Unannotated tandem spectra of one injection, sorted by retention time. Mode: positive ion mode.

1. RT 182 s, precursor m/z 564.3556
110.071 27
120.080 31
183.148 40
189.045 24
201.128 24
203.063 35
225.094 25
237.013 28
251.125 38
267.161 36
273.105 34
279.011 25
301.177 25
323.148 24
352.946 25
358.196 28
392.079 24
433.241 23
453.218 27
481.898 32
492.587 38
494.944 30
502.754 38
513.625 25
514.672 43
519.374 25
524.845 37
532.745 23
536.495 25
544.951 26
547.333 66
555.300 41
561.319 26
562.121 29
562.304 36
564.362 100

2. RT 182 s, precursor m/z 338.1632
102.047 12
111.050 16
120.081 26
163.084 12
166.092 13
184.871 11
187.906 9
188.985 16
215.135 8
222.008 11
248.216 9
253.201 12
269.065 9
275.129 12
277.186 12
279.178 14
291.176 11
293.128 13
296.090 8
297.122 12
297.266 11
321.144 11
323.212 10
332.982 12
335.901 10
336.182 12
338.161 100

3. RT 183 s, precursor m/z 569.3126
137.055 5
139.049 5
169.076 5
181.045 5
236.107 5
238.950 5
241.070 8
255.169 5
323.159 5
338.159 5
372.211 5
413.253 5
477.226 5
509.960 5
511.224 5
511.778 5
515.558 5
518.268 6
521.036 5
527.896 5
528.028 5
531.255 6
543.057 8
550.466 5
550.578 5
552.298 5
553.510 6
554.672 6
563.311 5
567.295 7
567.561 5
567.794 5
569.317 100

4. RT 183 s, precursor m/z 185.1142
95.087 30
97.973 29
139.103 26
141.073 18
141.965 22
143.995 25
149.130 29
156.959 28
162.011 20
163.115 24
183.140 31
185.114 100

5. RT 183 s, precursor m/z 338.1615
97.977 13
107.045 10
119.057 8
120.083 7
145.041 9
160.111 7
171.107 8
179.917 5
189.113 6
195.094 8
209.184 10
215.138 11
240.146 8
242.186 7
256.193 10
261.104 6
279.111 7
283.149 8
293.193 8
294.135 7
305.141 7
310.091 9
313.201 8
316.181 9
319.175 6
321.768 8
334.323 8
338.164 100

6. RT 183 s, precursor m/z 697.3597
82.070 14
101.069 11
111.050 15
181.096 20
218.102 16
238.206 12
239.117 13
300.056 14
302.003 14
417.240 13
433.693 12
434.161 13
501.220 18
527.032 12
532.061 14
535.201 13
538.733 14
553.969 15
584.234 15
585.683 11
631.790 14
631.915 14
646.866 12
653.214 13
654.247 14
654.960 18
661.353 16
692.797 17
693.871 15
694.338 13
694.568 11
694.844 21
695.319 18
695.655 16
695.739 18
697.361 100

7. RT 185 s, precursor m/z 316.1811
86.867 84
117.037 71
147.042 75
159.101 93
165.022 89
181.045 62
188.075 85
217.160 75
257.083 73
261.126 87
266.226 80
268.168 71
277.216 67
278.121 73
279.141 73
292.114 100
295.016 55
300.149 80
302.100 67
307.996 16
308.205 29
308.834 27
309.111 22
309.286 49

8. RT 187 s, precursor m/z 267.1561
95.031 4
122.013 3
133.113 6
145.060 4
164.833 5
186.118 4
190.092 5
191.136 4
202.080 6
209.117 8
216.196 6
223.137 5
225.089 4
229.212 4
235.108 5
246.067 7
251.191 4
252.910 6
265.141 13
265.179 3
267.157 100

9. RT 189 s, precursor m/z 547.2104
133.083 40
134.086 38
134.843 32
151.054 49
231.115 35
260.172 34
281.167 35
360.165 51
387.710 71
401.121 39
404.720 31
419.202 32
431.201 33
439.219 31
456.946 31
497.072 42
502.857 41
508.595 31
538.064 40
541.254 33
541.620 44
542.862 40
543.553 42
543.906 36
544.315 39
545.274 100
545.648 43
545.695 46
547.218 67

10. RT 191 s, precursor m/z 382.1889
88.034 5
103.035 4
129.052 4
183.102 6
191.112 4
201.117 4
208.114 6
210.114 4
237.123 5
241.072 4
248.138 5
249.145 4
250.158 4
263.143 4
263.185 4
267.038 4
274.146 5
293.180 4
303.118 5
321.184 4
332.735 6
342.366 4
349.191 4
362.098 5
371.193 4
371.697 4
380.256 5
382.187 100

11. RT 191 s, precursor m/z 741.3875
203.057 6
210.074 6
249.038 6
266.119 6
288.094 6
344.897 7
382.137 6
396.989 7
397.751 6
406.199 7
429.125 6
455.157 7
488.294 7
516.250 6
528.747 6
531.294 8
583.600 9
619.305 7
622.306 7
647.292 6
649.745 7
664.700 6
677.393 9
687.834 9
698.114 8
698.776 6
726.408 7
732.320 6
735.111 6
737.748 8
738.370 6
738.702 6
738.884 7
739.306 6
739.885 12
741.389 100

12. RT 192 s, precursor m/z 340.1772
135.079 13
163.077 12
178.141 15
184.076 16
184.149 3
195.108 12
196.099 6
205.096 14
223.062 9
228.069 12
231.070 15
235.099 10
238.256 4
241.064 20
241.109 9
246.066 13
263.159 10
264.139 7
270.026 5
300.970 13
338.163 11
340.178 100

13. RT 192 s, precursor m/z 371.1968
99.044 39
105.071 40
107.086 81
119.083 46
133.095 47
135.121 39
137.097 45
160.144 46
165.093 44
186.077 48
191.137 45
203.066 34
208.098 40
211.179 47
214.132 42
221.149 42
222.222 43
226.123 37
230.111 100
237.136 39
239.144 46
247.138 37
259.113 40
274.149 54
274.177 49
294.094 35
318.791 35
327.193 41
338.192 50
349.180 35
353.193 35
360.199 48
362.185 44
368.168 39
369.180 41
369.241 35

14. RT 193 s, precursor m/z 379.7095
120.080 63
139.047 43
150.072 39
158.066 44
171.095 46
200.121 54
202.256 51
203.077 41
214.150 50
219.151 75
220.256 49
222.065 47
228.036 44
241.127 45
247.151 42
248.143 100
250.104 48
261.110 45
272.166 50
279.065 40
300.918 52
306.210 45
307.193 39
319.022 50
319.189 41
323.148 43
324.168 44
335.183 39
337.193 44
349.187 41
360.709 41
371.195 51
371.693 50
377.262 39

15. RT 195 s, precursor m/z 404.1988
127.091 8
135.116 6
152.048 6
185.106 6
191.139 8
207.102 6
216.073 5
217.098 11
219.112 5
237.105 5
239.150 7
247.069 7
252.126 4
253.157 7
277.143 9
283.145 4
296.159 6
359.161 6
359.206 6
372.857 6
376.049 6
383.169 10
383.208 5
384.171 6
386.245 5
387.188 5
389.164 5
391.961 5
393.219 6
401.706 8
402.389 6
404.201 100

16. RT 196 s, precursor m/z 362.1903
86.106 29
116.066 20
120.077 23
128.111 34
133.092 22
165.085 10
171.022 18
171.108 25
172.982 17
175.035 29
182.096 28
201.125 34
215.085 29
217.127 33
232.120 26
252.097 12
271.034 20
294.185 18
295.217 23
296.182 20
303.176 15
317.729 10
334.374 13
341.210 24
345.163 18
351.104 25
352.957 28
356.112 22
359.183 17
360.176 31
362.195 100

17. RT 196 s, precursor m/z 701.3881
120.082 24
136.071 21
172.146 36
182.051 22
195.152 30
201.088 28
215.138 26
239.144 33
258.111 23
301.090 23
309.145 23
325.129 21
332.778 23
447.954 26
480.099 20
481.085 21
498.683 20
510.189 24
571.136 20
591.288 30
615.818 23
615.966 32
633.300 23
647.701 21
651.109 29
695.827 21
697.445 31
698.249 48
698.349 24
698.841 34
699.023 45
699.348 56
699.356 74
699.415 28
699.862 27
701.388 100

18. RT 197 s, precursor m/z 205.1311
168.112 38
173.061 23
177.021 27
178.120 46
185.011 28
196.975 28
205.135 100

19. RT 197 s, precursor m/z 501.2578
136.092 10
197.993 11
243.122 10
249.139 13
261.161 10
289.104 9
294.148 9
343.092 10
373.222 11
386.179 10
398.307 11
408.673 11
410.683 10
410.994 13
418.269 10
431.214 10
442.235 13
451.758 12
458.705 13
467.253 11
467.666 10
470.761 11
473.867 14
488.549 14
489.266 10
490.271 10
490.769 12
490.927 9
492.256 13
498.728 10
498.777 11
501.259 100

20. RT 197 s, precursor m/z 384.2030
96.035 7
111.040 10
129.070 5
144.069 7
155.119 7
164.082 8
167.104 8
199.092 6
215.120 7
230.964 8
237.151 8
246.135 8
253.084 8
262.134 6
268.057 6
289.165 5
305.163 8
312.198 4
313.215 8
327.221 8
332.176 6
340.237 6
359.231 6
361.239 5
363.193 5
365.183 9
367.201 5
373.726 6
376.428 6
381.154 8
381.705 8
381.853 7
382.190 22
384.204 100

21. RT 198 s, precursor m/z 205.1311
97.964 20
125.097 35
130.042 31
177.846 10
178.123 19
189.116 23
205.129 100

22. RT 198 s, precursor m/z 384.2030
124.082 9
128.953 8
133.085 8
133.104 7
138.133 7
153.056 7
180.069 7
198.097 9
201.114 8
233.123 7
280.060 4
288.083 7
295.184 9
297.143 8
298.166 5
301.101 5
309.195 5
321.201 5
324.158 6
327.200 11
331.223 5
333.665 5
338.203 5
341.009 7
353.140 6
368.435 8
380.311 5
381.193 7
382.180 13
382.231 6
382.688 7
384.204 100

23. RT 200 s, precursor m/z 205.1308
94.882 2
95.083 14
109.100 13
111.119 15
145.864 20
145.934 24
166.965 18
178.116 50
205.132 100

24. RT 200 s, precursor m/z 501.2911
115.071 40
127.039 35
133.092 45
188.089 31
195.119 34
219.103 27
239.077 30
242.982 29
247.154 29
279.171 31
296.159 31
315.081 33
316.181 34
323.202 27
407.660 30
457.763 34
467.274 34
470.234 41
470.291 45
480.231 40
480.274 39
486.304 27
489.302 40
498.933 55
499.201 34
499.255 48
499.306 34
499.435 100

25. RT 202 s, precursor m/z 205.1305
124.133 30
145.067 24
148.079 24
149.123 23
178.123 43
179.122 26
205.131 100

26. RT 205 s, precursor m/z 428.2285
109.925 14
133.053 18
133.092 13
155.065 16
159.081 9
242.065 10
246.163 15
272.169 13
273.142 14
276.160 18
287.149 13
293.197 10
301.063 13
301.101 15
358.441 16
369.104 21
385.190 10
387.063 11
398.232 10
398.705 11
411.184 17
411.212 11
422.288 10
423.143 15
425.230 13
425.262 12
426.226 13
426.723 16
428.229 100

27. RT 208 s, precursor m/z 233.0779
105.071 39
139.033 22
143.943 39
157.079 25
158.963 37
167.949 33
168.889 28
170.149 32
172.057 36
189.042 28
189.171 30
214.963 26
230.227 32
233.076 100

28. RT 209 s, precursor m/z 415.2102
121.035 7
143.084 11
155.072 9
195.094 8
235.123 9
239.080 7
257.112 8
261.042 10
272.951 9
304.697 9
341.167 6
353.114 7
355.163 9
357.214 7
390.729 8
394.199 8
395.112 6
396.177 8
399.245 10
399.671 7
400.152 11
413.201 35
413.235 8
413.285 7
415.212 100

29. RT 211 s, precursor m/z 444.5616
143.149 100
188.067 66
188.102 76
204.854 79
205.127 87
231.978 45
243.125 60
293.180 48
303.798 69
304.711 45
349.185 47
350.162 48
386.230 66
393.221 77
400.236 61
405.770 81
428.194 68
430.863 66
434.730 63
441.708 47
442.243 66
442.896 73

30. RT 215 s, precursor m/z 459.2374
106.959 6
133.104 6
158.111 6
220.192 6
221.111 6
242.115 7
292.904 5
343.959 6
368.176 7
373.184 6
392.691 6
393.188 6
400.272 6
416.074 6
424.504 6
427.227 7
434.871 9
438.206 5
451.911 8
452.241 7
452.914 7
454.406 7
456.534 5
456.891 8
457.233 18
459.237 100

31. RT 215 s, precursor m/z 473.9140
148.065 8
151.095 8
164.075 10
171.061 8
177.114 11
199.090 9
217.096 11
221.055 9
261.134 8
266.161 10
274.136 8
283.166 10
309.839 10
327.204 8
349.191 10
380.882 10
413.079 9
436.308 11
438.248 8
448.220 9
451.919 11
457.040 8
459.025 9
466.655 9
466.920 12
471.910 28
472.236 23
473.913 100

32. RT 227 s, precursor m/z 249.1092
121.065 64
135.054 52
139.186 100
164.925 34
168.861 10
190.117 47
207.010 45
210.990 84
227.070 42
229.213 50
231.024 60

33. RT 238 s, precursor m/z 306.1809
92.065 41
177.093 45
245.155 100
255.185 49
272.879 51
286.994 34
289.176 51
304.173 67
304.197 50
304.256 39

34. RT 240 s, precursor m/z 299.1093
103.074 9
104.009 12
109.100 12
126.999 11
139.075 9
158.885 11
164.930 10
166.074 11
195.169 11
200.172 12
201.131 11
202.126 10
209.187 19
217.163 10
219.840 12
220.082 27
223.069 10
231.094 17
233.174 11
240.738 7
254.210 11
257.246 19
261.123 9
263.173 11
271.067 8
274.172 12
275.258 11
278.271 9
279.131 8
280.138 13
297.154 15
297.208 9
299.111 100

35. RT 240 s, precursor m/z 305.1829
149.096 17
225.226 14
232.069 23
244.160 23
245.153 100
246.149 37
247.818 13
249.148 23
258.048 21
263.202 20
270.160 30
303.124 27
303.149 16
303.174 17

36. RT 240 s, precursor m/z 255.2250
115.086 32
117.080 22
127.032 24
132.150 33
135.123 27
137.132 25
140.155 24
149.132 34
150.133 23
151.154 24
194.006 21
195.075 23
195.166 21
195.214 9
209.109 34
214.062 19
219.208 30
220.215 26
221.108 22
237.230 100
239.092 17
239.141 7
246.132 42
253.141 20

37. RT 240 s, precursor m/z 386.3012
148.048 32
160.134 31
194.089 25
196.035 20
196.138 42
199.182 25
200.854 13
227.179 100
228.096 23
245.942 29
246.785 19
261.210 21
264.077 29
265.165 26
300.121 30
313.120 22
317.204 24
325.158 31
325.212 22
327.247 30
329.212 19
349.232 33
350.215 19
365.165 21
369.230 17
373.149 29
374.693 22
384.204 29
384.227 19
386.298 24

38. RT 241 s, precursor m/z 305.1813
137.064 21
137.129 16
143.063 15
143.080 9
147.134 15
157.156 21
158.887 13
245.149 100
246.151 13
247.123 13
247.990 7
248.012 14
260.220 13
261.911 13
266.093 16
268.184 12
276.077 16
288.195 6
303.139 12
305.185 24

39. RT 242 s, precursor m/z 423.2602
111.130 23
123.044 31
126.054 41
156.080 30
186.971 48
201.162 39
209.080 43
251.131 34
263.118 36
299.229 31
305.145 40
324.151 49
333.160 37
335.154 41
335.208 35
340.208 28
340.315 20
351.213 20
362.117 35
363.277 30
367.214 32
371.156 31
378.156 31
401.168 39
403.208 31
407.246 33
408.227 35
421.218 62
421.258 100

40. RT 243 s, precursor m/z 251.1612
94.023 9
120.075 11
122.139 7
136.057 4
137.132 8
150.126 6
151.115 9
160.946 8
168.063 8
171.095 8
183.089 8
185.131 7
193.084 10
197.923 9
203.143 6
208.951 9
209.077 6
210.077 5
212.003 5
215.059 7
227.090 6
233.151 8
234.943 9
244.188 11
249.145 25
251.161 100

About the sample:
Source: Homo sapiens
Mass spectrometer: maXis
Preparation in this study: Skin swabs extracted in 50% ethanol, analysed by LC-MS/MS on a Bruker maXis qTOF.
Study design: Skin swab samples were collected from 17 facial spots of one volunteer every day for 10 days to map the skin surface chemistry over time. Beauty products used by the subject were also analysed to relate skin molecules to product exposure.
Material: facial skin swab
Time: day 6
Title: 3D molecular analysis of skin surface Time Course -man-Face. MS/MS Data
